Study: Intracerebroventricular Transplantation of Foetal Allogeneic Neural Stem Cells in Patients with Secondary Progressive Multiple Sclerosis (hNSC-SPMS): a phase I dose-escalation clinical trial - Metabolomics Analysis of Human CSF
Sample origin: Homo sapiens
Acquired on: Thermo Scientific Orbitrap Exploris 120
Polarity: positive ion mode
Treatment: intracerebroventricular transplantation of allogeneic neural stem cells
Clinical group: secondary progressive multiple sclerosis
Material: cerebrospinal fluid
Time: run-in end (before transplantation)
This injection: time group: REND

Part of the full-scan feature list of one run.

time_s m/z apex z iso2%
171 103.9556 7.5e5 - -
171 438.3791 5.6e5 1 -
171 394.3527 5.0e5 1 -
171 598.1480 1.1e5 1 -
171 377.3264 1.1e5 - -
171 311.2558 9.2e4 - -
171 705.2121 6.3e4 - -
171 149.0447 2.2e5 - -
172 308.0258 6.0e5 - -
172 447.1171 5.7e5 - -
172 315.0929 5.1e5 - -
172 544.1094 8.1e5 1 28
172 322.0778 6.7e5 - -
172 298.0819 6.4e5 - -
172 73.0465 4.9e5 - -
172 541.1432 4.9e5 1 -
172 300.0611 2.9e5 - -
172 568.1916 2.6e5 - -
172 207.0296 2.0e5 - -
172 341.0540 1.8e5 - -
172 299.0793 4.3e5 - -
172 389.1122 3.4e5 - -
172 282.0513 3.1e5 - -
172 788.5572 2.3e5 - -
172 264.0902 2.3e5 - -
172 168.0549 2.0e5 - -
172 283.0485 2.0e5 - -
172 536.1673 2.0e5 - -
173 241.0743 3.0e5 - -
173 225.0429 2.9e5 - -
173 249.0584 2.8e5 - -
173 174.0400 2.7e5 - -
173 281.0460 2.3e5 - -
173 147.0643 2.3e5 - -
173 147.0662 2.2e5 - -
173 569.1926 2.2e5 - -
173 851.5576 2.2e5 - -
173 429.0887 2.1e5 - -
173 301.0585 1.5e5 - -
173 357.0670 8.9e5 1 -
173 505.1049 5.3e5 1 -
173 524.1335 4.5e5 - -
173 247.1665 3.1e5 - -
173 543.1015 2.9e5 - -
173 191.0709 1.6e5 - -
173 130.1591 2.0e5 - -
173 540.1247 6.0e5 1 42
173 782.0607 3.4e5 - -
173 793.5595 3.0e5 - -
173 118.0864 2.9e5 - -
173 102.1279 2.5e5 - -
174 794.5670 4.0e5 - -
174 709.1488 3.6e5 1 -
174 781.0538 3.2e5 - -
174 807.0689 2.5e5 - -
174 769.5608 2.1e5 - -
174 830.5677 1.7e5 1 -
174 912.1979 1.5e5 1 -
174 859.2057 1.5e5 - -
174 853.2502 1.3e5 - -
174 712.1283 1.3e5 - -
174 900.5710 1.3e5 - -
174 840.1585 9.8e4 - -
174 821.0850 9.3e4 - -
174 845.1132 7.3e5 1 51
174 917.1528 3.7e5 - -
174 140.0683 2.9e5 - -
174 411.0938 2.4e5 - -
174 703.2151 1.6e5 - -
174 709.1679 1.5e5 - -
174 874.5550 1.4e5 - -
174 729.1210 1.3e5 - -
174 793.5930 1.0e5 - -
174 79.0291 1.0e5 - -
174 818.6047 8.9e4 - -
174 917.5308 7.4e4 1 -
174 813.6849 7.4e4 - -
174 784.0763 7.2e4 - -
174 234.1320 2.0e5 2 -
174 804.5518 5.4e4 - -
174 113.0711 5.4e5 - -
175 124.0871 4.2e5 - -
175 683.5436 1.9e5 1 -
175 421.2538 1.6e5 1 -
175 239.2370 1.6e5 1 -
176 883.5399 5.4e4 - -
176 727.1229 2.5e5 1 38
176 785.1467 2.4e5 1 53
176 447.0997 1.6e5 1 27
176 429.0886 1.5e5 1 -
176 651.1251 6.8e4 - -
176 857.1841 5.9e4 1 71
176 669.1564 3.7e5 1 38
176 800.1629 2.3e5 - -
176 355.2820 1.9e5 1 -
176 635.1300 1.5e5 1 42
176 248.0589 1.3e5 - -
176 732.2252 1.2e5 1 -
176 356.0692 1.2e5 - -
176 781.1896 1.1e5 1 38
176 687.1668 9.3e4 - -
176 802.1607 9.2e4 1 -
176 780.1917 7.2e4 - -
176 725.1227 6.6e4 - -
176 373.0808 5.5e4 - -
176 731.1307 1.2e5 - -
176 630.1746 5.9e4 - -
177 103.9555 8.6e5 - -
177 582.2077 1.8e5 1 23
177 87.0918 1.6e5 - -
177 171.1492 8.5e4 - -
177 271.2268 8.5e4 - -
177 100.0759 8.2e4 - -
177 901.5743 7.7e4 - -
177 466.1279 6.3e4 - -
177 113.0711 5.9e5 - -
177 124.0871 5.7e5 - -
177 376.3187 5.0e5 1 -
177 105.9537 3.8e5 - -
177 801.1606 1.6e5 - -
177 797.0849 1.2e5 - -
177 810.0922 6.0e4 - -
177 731.6070 5.1e4 - -
177 83.0605 4.4e5 - -
177 702.2141 3.4e5 1 46
177 480.1573 3.1e5 1 27
177 799.1624 3.1e5 - -
177 354.3367 2.8e5 1 -
177 794.2069 2.1e5 1 66
177 771.0702 1.3e5 2 -
177 685.1872 1.1e5 - -
177 566.8889 6.7e4 - -
177 630.1929 5.3e4 - -
177 878.5821 5.3e4 - -
178 247.1666 2.3e5 - -
178 338.3418 1.5e5 1 -
178 840.1573 1.3e5 1 59
178 769.5605 1.2e5 - -
178 821.5885 8.1e4 - -
178 627.1192 5.5e4 - -
178 145.9792 2.7e5 - -
178 378.3343 7.5e4 - -
178 845.1127 7.2e4 1 74
178 619.0986 3.8e5 1 28
178 614.1430 3.6e5 1 36
178 597.1168 1.1e5 1 -
178 584.4737 9.4e4 - -
178 105.9537 3.9e5 - -
178 770.5680 1.6e5 - -
178 687.1667 1.5e5 1 52
178 147.9774 1.5e5 - -
178 135.0030 1.2e5 - -
178 589.4292 9.4e4 1 -
179 820.0769 9.9e4 - -
179 158.0964 9.0e4 - -
179 686.1875 6.0e4 - -
179 110.5218 5.1e4 - -
179 775.1567 7.4e4 1 -
179 429.0888 4.9e5 1 20
179 545.4029 1.4e5 1 -
179 540.4475 1.3e5 1 -
179 357.0492 8.3e4 - -
180 447.0996 3.1e5 1 20
180 669.1567 1.9e5 - -
180 111.0204 1.2e5 - -
180 792.2279 1.1e5 1 38
180 797.1832 1.0e5 1 56
180 671.1534 8.4e4 - -
180 731.1312 8.1e4 1 -
180 798.0920 5.2e4 - -
180 496.4211 1.8e5 1 -
180 725.1228 1.1e5 1 -
180 732.2247 1.1e5 1 -
180 170.0964 8.6e4 - -
180 297.2901 5.9e4 - -
180 103.9555 8.0e5 - -
180 501.3766 3.2e5 1 -
180 69.0446 1.0e5 - -
180 877.5743 8.3e4 - -
180 88.0758 6.0e4 - -
180 130.1591 1.6e5 - -
180 784.0777 1.5e5 - -
181 113.0711 4.0e5 - -
181 124.0871 2.9e5 - -
181 83.0605 2.2e5 - -
181 797.5887 9.4e4 - -
181 772.0771 6.2e4 - -
181 457.3502 6.2e5 1 5
181 619.0985 2.6e5 - -
181 294.9390 2.3e5 - -
181 796.0770 1.9e5 - -
181 452.3948 1.8e5 1 -
181 408.3684 2.2e5 1 -
181 413.3239 6.8e5 1 -
181 213.1418 6.4e4 - -
181 391.3420 6.3e4 - -
182 403.2327 6.7e5 1 5
182 845.1135 1.3e5 1 -
182 841.1585 1.1e5 - -
182 247.2421 6.8e4 - -
